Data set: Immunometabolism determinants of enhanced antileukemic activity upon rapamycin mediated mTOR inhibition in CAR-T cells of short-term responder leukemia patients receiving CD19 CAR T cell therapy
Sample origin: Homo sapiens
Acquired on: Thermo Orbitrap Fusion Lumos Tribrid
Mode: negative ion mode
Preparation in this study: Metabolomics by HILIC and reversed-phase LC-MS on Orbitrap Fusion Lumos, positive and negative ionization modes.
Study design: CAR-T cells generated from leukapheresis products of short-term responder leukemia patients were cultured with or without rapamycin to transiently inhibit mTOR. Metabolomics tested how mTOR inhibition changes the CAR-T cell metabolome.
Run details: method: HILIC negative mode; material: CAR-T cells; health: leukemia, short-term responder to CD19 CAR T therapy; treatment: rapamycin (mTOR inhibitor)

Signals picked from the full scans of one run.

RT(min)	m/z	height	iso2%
11.01	489.0343	1.3e5	-
11.01	471.1571	9.5e4	-
11.01	111.0200	7.4e4	-
11.01	243.0095	7.2e4	-
11.01	373.0667	6.0e4	-
11.01	309.1706	5.7e4	-
11.01	743.1833	5.3e4	-
11.02	141.0211	2.9e5	-
11.02	96.9763	2.8e5	-
11.02	453.1039	1.9e5	-
11.02	129.0557	1.6e5	-
11.02	259.0731	7.2e4	-
11.02	114.9206	5.9e4	-
11.02	510.1674	4.6e4	-
11.03	483.1009	3.8e5	-
11.03	295.0501	3.4e5	39
11.03	141.0230	2.2e5	-
11.03	565.1044	1.9e5	-
11.03	123.9021	1.9e5	-
11.03	273.9785	8.4e4	-
11.03	125.9000	8.4e4	-
11.03	647.1078	7.2e4	-
11.03	287.9761	5.1e4	-
11.03	124.0074	4.7e4	-
11.04	94.9806	2.5e5	-
11.04	116.9285	2.3e5	-
11.04	72.9931	2.1e5	-
11.04	131.0714	6.0e4	-
11.04	114.9363	4.5e4	-
11.05	179.0382	4.6e5	4
11.05	87.0088	3.1e5	-
11.05	120.0166	4.4e4	-
11.06	221.0307	1.8e5	-
11.06	332.0899	1.2e5	-
11.06	76.9700	6.0e4	-
11.06	264.9917	4.7e4	-
11.07	98.9720	2.3e5	-
11.07	195.0445	6.4e5	4
11.07	116.9285	2.5e5	-
11.07	94.9807	2.4e5	-
11.07	255.0557	8.0e4	-
11.08	469.0294	2.5e5	-
11.08	551.0329	1.1e5	-
11.08	113.9890	7.7e4	-
11.08	455.0138	5.9e4	-
11.08	147.9465	5.8e4	-
11.09	96.9763	3.7e5	-
11.09	141.0076	5.9e4	-
11.10	209.0043	7.5e4	-
11.11	387.0262	6.1e5	-
11.11	157.9707	6.1e4	-
11.12	141.0105	1.6e5	-
11.12	373.0106	1.3e5	-
11.12	194.9887	9.5e4	-
11.12	224.0234	7.4e4	-
11.13	522.9523	6.2e4	-
11.14	98.9720	3.1e5	-
11.14	206.0604	2.4e5	-
11.14	291.0075	1.6e5	-
11.14	288.0635	5.5e4	-
11.15	141.0231	1.7e5	-
11.16	94.9806	2.2e5	-
11.16	143.9914	2.0e5	-
11.16	72.9931	1.7e5	-
11.16	197.9632	6.2e4	-
11.16	114.9205	4.7e4	-
11.17	139.8971	6.8e4	-
11.19	156.9123	3.6e5	-
11.19	98.9720	3.4e5	-
11.20	362.9819	5.5e4	-
11.21	141.0104	1.6e5	-
11.21	440.9493	1.2e5	26
11.21	418.9674	6.2e4	-
11.22	358.9462	1.8e5	-
11.22	200.9862	8.0e4	-
11.22	500.9162	5.7e4	-
11.22	440.8950	4.5e4	-
11.24	156.9123	3.7e5	-
11.27	85.0044	4.3e5	-
11.27	141.0234	1.2e5	-
11.27	102.0098	1.1e5	-
11.27	220.1191	5.6e4	-
11.28	122.9758	4.2e5	-
11.28	220.0761	2.0e5	-
11.28	92.9281	8.6e4	-
11.28	293.0286	5.9e4	-
11.29	170.0435	1.3e5	-
11.31	130.0510	1.9e5	-
11.31	212.0540	1.0e5	-
11.32	116.9286	3.1e5	-
11.32	115.0401	1.9e5	-
11.33	88.0405	4.3e5	-
11.33	94.9807	2.3e5	-
11.33	376.0716	7.6e4	-
11.34	212.0652	4.6e5	-
11.34	72.9931	1.7e5	-
11.34	130.0622	1.5e5	-
11.34	294.0683	1.2e5	-
11.34	114.9205	4.7e4	-
11.34	283.1136	4.7e4	-
11.34	146.9660	6.0e5	-
11.34	96.9763	4.6e5	-
11.35	94.9807	2.3e5	-
11.35	115.0401	1.8e5	-
11.35	300.1218	5.5e4	-
11.36	226.0851	4.6e4	-
11.37	116.9725	3.7e5	-
11.37	92.9281	2.0e5	-
11.37	119.9470	1.8e5	-
11.37	118.9696	1.2e5	-
11.37	141.0109	1.1e5	-
11.37	121.9441	6.1e4	-
11.37	280.9786	6.1e4	-
11.37	132.9531	5.3e4	-
11.39	94.9251	1.6e5	-
11.39	141.0274	5.0e4	-
11.41	96.9763	4.6e5	-
11.41	116.9286	3.3e5	-
11.43	167.0496	2.9e5	-
11.43	142.0202	6.5e5	-
11.43	278.0428	3.2e5	-
11.43	381.0094	5.5e4	-
11.43	194.0636	5.3e4	-
11.44	367.0305	1.7e5	26
11.44	357.0716	1.4e5	-
11.44	439.0746	8.0e4	-
11.44	409.1199	7.0e4	-
11.45	251.0238	1.8e5	34
11.45	141.0246	1.1e5	-
11.47	114.9205	4.4e4	-
11.49	144.0302	5.4e4	-
11.50	278.9975	6.6e4	-
11.50	223.0394	5.3e4	-
11.53	146.9659	5.1e5	-
11.53	85.0044	3.9e5	-
11.53	396.9310	1.0e5	-
11.54	336.9099	1.1e5	-
11.54	200.0541	1.0e5	-
11.54	249.9970	9.5e4	-
11.54	418.9131	9.0e4	-
11.55	98.9720	5.0e5	-
11.55	338.9847	1.1e5	-
11.55	247.0224	8.7e4	-
11.55	358.8919	5.9e4	-
11.56	121.0295	2.8e5	-
11.57	92.9280	2.2e5	-
11.57	94.9251	1.4e5	-
11.57	222.9779	5.7e4	-
11.59	88.0404	4.5e4	-
11.60	236.9529	1.2e5	-
11.61	213.0170	1.6e5	-
11.61	449.0649	1.0e5	-
11.61	327.0465	7.6e4	-
11.61	114.9205	4.3e4	-
11.61	118.0510	2.3e5	-
11.61	173.0340	2.2e5	-
11.61	231.0276	8.5e4	-
11.62	117.0194	4.5e5	-
11.62	154.9474	4.5e5	-
11.62	94.9807	2.4e5	-
11.62	93.0095	9.1e4	-
11.63	116.9286	4.0e5	-
11.64	232.9789	3.4e5	-
11.64	320.0341	7.9e4	-
11.64	197.9938	6.2e4	-
11.64	282.9578	5.7e4	-
11.64	178.9838	4.6e4	-
11.65	94.9807	2.4e5	-
11.65	171.0388	4.9e4	-
11.65	247.9897	4.3e4	-
11.66	74.0247	4.2e5	-
11.66	156.0278	4.0e5	-
11.66	238.0309	5.5e4	-
11.66	131.9834	5.0e4	-
11.66	260.9755	4.9e4	-
11.67	119.0350	5.6e5	-
11.67	276.9429	1.4e5	-
11.68	145.0142	5.4e4	-
11.69	99.0088	4.5e4	-
11.70	253.0864	2.8e5	-
11.70	154.9657	5.6e4	-
11.70	335.0897	4.8e4	-
11.70	92.9280	7.7e4	-
11.70	330.9560	7.1e4	-
11.71	150.0230	5.6e5	-
11.71	323.0354	2.3e5	8
11.71	301.0535	1.7e5	-
11.72	295.0048	6.8e4	-
11.72	151.0210	4.7e4	-
11.72	150.5247	4.6e4	-
11.73	338.9639	6.8e4	-
11.75	98.9720	5.3e5	-
11.75	96.9763	4.6e5	-
11.75	256.9610	4.5e5	-
11.75	292.8915	4.1e5	-
11.75	254.9610	3.9e5	-
11.75	314.9281	3.0e5	-
11.75	310.9022	2.8e5	-
11.75	334.9386	1.5e5	-
11.75	336.9642	1.3e5	-
